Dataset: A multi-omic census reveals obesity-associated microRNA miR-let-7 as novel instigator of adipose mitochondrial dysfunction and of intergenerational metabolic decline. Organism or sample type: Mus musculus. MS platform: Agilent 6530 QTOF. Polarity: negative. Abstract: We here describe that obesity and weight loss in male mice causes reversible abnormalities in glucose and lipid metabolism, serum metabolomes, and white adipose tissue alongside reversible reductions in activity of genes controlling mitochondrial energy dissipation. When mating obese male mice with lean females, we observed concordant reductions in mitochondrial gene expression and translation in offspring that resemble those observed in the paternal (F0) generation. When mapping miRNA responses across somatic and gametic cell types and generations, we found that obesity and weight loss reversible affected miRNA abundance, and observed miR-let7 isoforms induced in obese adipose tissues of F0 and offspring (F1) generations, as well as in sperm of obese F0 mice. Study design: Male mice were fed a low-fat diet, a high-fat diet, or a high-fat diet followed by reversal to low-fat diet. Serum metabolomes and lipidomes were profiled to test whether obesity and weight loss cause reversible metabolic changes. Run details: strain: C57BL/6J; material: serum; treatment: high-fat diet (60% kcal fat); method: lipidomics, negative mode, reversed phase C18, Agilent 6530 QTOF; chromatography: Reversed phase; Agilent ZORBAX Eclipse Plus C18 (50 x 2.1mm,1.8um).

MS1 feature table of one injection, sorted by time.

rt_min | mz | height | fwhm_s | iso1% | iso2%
7.40 | 401.139 | 1.3e3 | 11 | - | -
7.40 | 464.021 | 1.2e3 | 4 | - | -
7.40 | 423.147 | 1.2e3 | 7 | - | -
7.41 | 618.585 | 3.3e3 | 7 | - | -
7.41 | 335.038 | 1.4e3 | 11 | - | -
7.41 | 630.561 | 1.3e3 | 7 | - | -
7.41 | 441.002 | 1.2e3 | 11 | - | -
7.41 | 288.020 | 1.2e3 | 14 | - | -
7.41 | 656.568 | 3.3e3 | 21 | 50 | -
7.41 | 708.605 | 2.4e3 | 12 | - | -
7.41 | 695.637 | 1.9e3 | 11 | - | -
7.41 | 321.010 | 1.2e3 | 3 | - | -
7.42 | 422.136 | 2.4e3 | 17 | - | -
7.42 | 382.017 | 1.4e3 | 9 | - | -
7.43 | 171.104 | 1.4e3 | 15 | - | -
7.43 | 155.033 | 1.1e3 | 13 | - | -
7.44 | 709.607 | 1.4e3 | 10 | - | -
7.45 | 754.621 | 2.7e3 | 4 | - | -
7.46 | 694.636 | 3.4e3 | 11 | - | -
7.46 | 798.598 | 2.7e3 | 7 | 69 | 30
7.46 | 684.614 | 2.3e3 | 9 | 54 | -
7.46 | 359.003 | 1.7e3 | 10 | - | -
7.47 | 682.583 | 3.4e3 | 7 | 44 | -
7.47 | 221.001 | 1.5e3 | 3 | - | -
7.47 | 669.006 | 1.4e3 | 14 | - | -
7.47 | 697.594 | 1.2e3 | 4 | - | -
7.47 | 645.600 | 1.2e3 | 3 | - | -
7.48 | 217.125 | 2.3e3 | 4 | - | -
7.48 | 269.092 | 1.5e3 | 19 | - | -
7.48 | 840.611 | 1.5e3 | 9 | 73 | -
7.48 | 636.596 | 1.2e3 | 10 | - | -
7.48 | 730.626 | 1.2e3 | 7 | - | -
7.49 | 707.600 | 3.0e3 | 7 | - | -
7.49 | 669.612 | 2.4e3 | 2 | - | -
7.49 | 734.625 | 1.4e3 | 6 | 51 | -
7.49 | 219.013 | 1.2e3 | 5 | - | -
7.49 | 202.035 | 1.2e3 | 8 | - | -
7.50 | 203.030 | 1.3e3 | 9 | - | -
7.50 | 253.035 | 1.2e3 | 12 | - | -
7.50 | 337.235 | 1.1e3 | 4 | - | -
7.51 | 701.021 | 1.3e3 | 14 | - | -
7.51 | 179.059 | 1.2e3 | 3 | - | -
7.51 | 321.009 | 1.1e3 | 4 | - | -
7.51 | 697.608 | 1.1e3 | 7 | - | -
7.51 | 606.586 | 2.0e3 | 7 | 54 | -
7.51 | 269.250 | 1.3e3 | 8 | - | -
7.51 | 645.585 | 1.2e3 | 5 | - | -
7.51 | 441.003 | 1.2e3 | 6 | - | -
7.52 | 311.174 | 1.2e3 | 8 | - | -
7.53 | 669.592 | 3.0e3 | 8 | 47 | -
7.53 | 720.579 | 2.3e3 | 6 | 51 | -
7.53 | 784.665 | 1.7e3 | 8 | 64 | 35
7.53 | 711.634 | 1.2e3 | 7 | - | -
7.53 | 744.998 | 1.2e3 | 14 | - | -
7.53 | 195.090 | 1.1e3 | 4 | - | -
7.54 | 824.609 | 2.8e3 | 6 | 71 | -
7.54 | 277.186 | 1.4e3 | 4 | - | -
7.54 | 724.992 | 1.1e3 | 8 | - | -
7.55 | 754.655 | 3.3e3 | 5 | 48 | -
7.55 | 297.088 | 1.4e3 | 26 | - | -
7.56 | 710.630 | 2.1e3 | 7 | - | -
7.56 | 353.207 | 1.8e3 | 65 | - | -
7.57 | 155.006 | 2.3e3 | 42 | - | -
7.57 | 181.072 | 1.3e3 | 3 | - | -
7.57 | 423.142 | 1.3e3 | 14 | - | -
7.57 | 101.022 | 1.3e3 | 2 | - | -
7.58 | 138.025 | 1.7e3 | 26 | - | -
7.58 | 723.605 | 1.3e3 | 5 | - | -
7.59 | 221.002 | 1.4e3 | 6 | - | -
7.59 | 696.617 | 1.3e3 | 9 | - | -
7.60 | 901.718 | 2.7e3 | 7 | 40 | -
7.60 | 423.423 | 2.2e3 | 8 | 33 | -
7.60 | 197.054 | 1.9e3 | 43 | - | -
7.61 | 223.144 | 2.0e3 | 7 | - | -
7.61 | 670.580 | 1.9e3 | 7 | 34 | -
7.61 | 632.599 | 1.4e3 | 6 | 48 | -
7.61 | 269.247 | 1.2e3 | 6 | - | -
7.61 | 890.626 | 1.2e3 | 6 | 50 | -
7.61 | 668.595 | 3.1e3 | 5 | - | -
7.61 | 856.689 | 2.7e3 | 7 | 59 | -
7.61 | 746.593 | 2.0e3 | 4 | 76 | -
7.61 | 321.004 | 1.5e3 | 6 | - | -
7.61 | 931.728 | 1.4e3 | 7 | 68 | -
7.62 | 695.605 | 1.8e3 | 6 | - | -
7.62 | 873.024 | 1.4e3 | 35 | - | -
7.62 | 225.019 | 1.3e3 | 5 | - | -
7.62 | 869.660 | 1.3e3 | 11 | - | -
7.63 | 892.685 | 2.1e3 | 6 | 64 | -
7.63 | 321.008 | 1.5e3 | 4 | - | -
7.63 | 810.989 | 1.3e3 | 5 | - | -
7.64 | 849.660 | 3.0e3 | 7 | - | -
7.64 | 930.727 | 2.7e3 | 6 | - | -
7.64 | 842.701 | 1.4e3 | 7 | 55 | -
7.64 | 253.036 | 1.4e3 | 18 | - | -
7.64 | 234.982 | 1.1e3 | 8 | - | -
7.64 | 447.038 | 1.1e3 | 17 | - | -
7.65 | 875.688 | 1.8e3 | 5 | - | -
7.65 | 954.714 | 1.7e3 | 7 | - | -
7.65 | 203.033 | 1.4e3 | 6 | - | -
7.67 | 195.086 | 1.2e3 | 16 | - | -
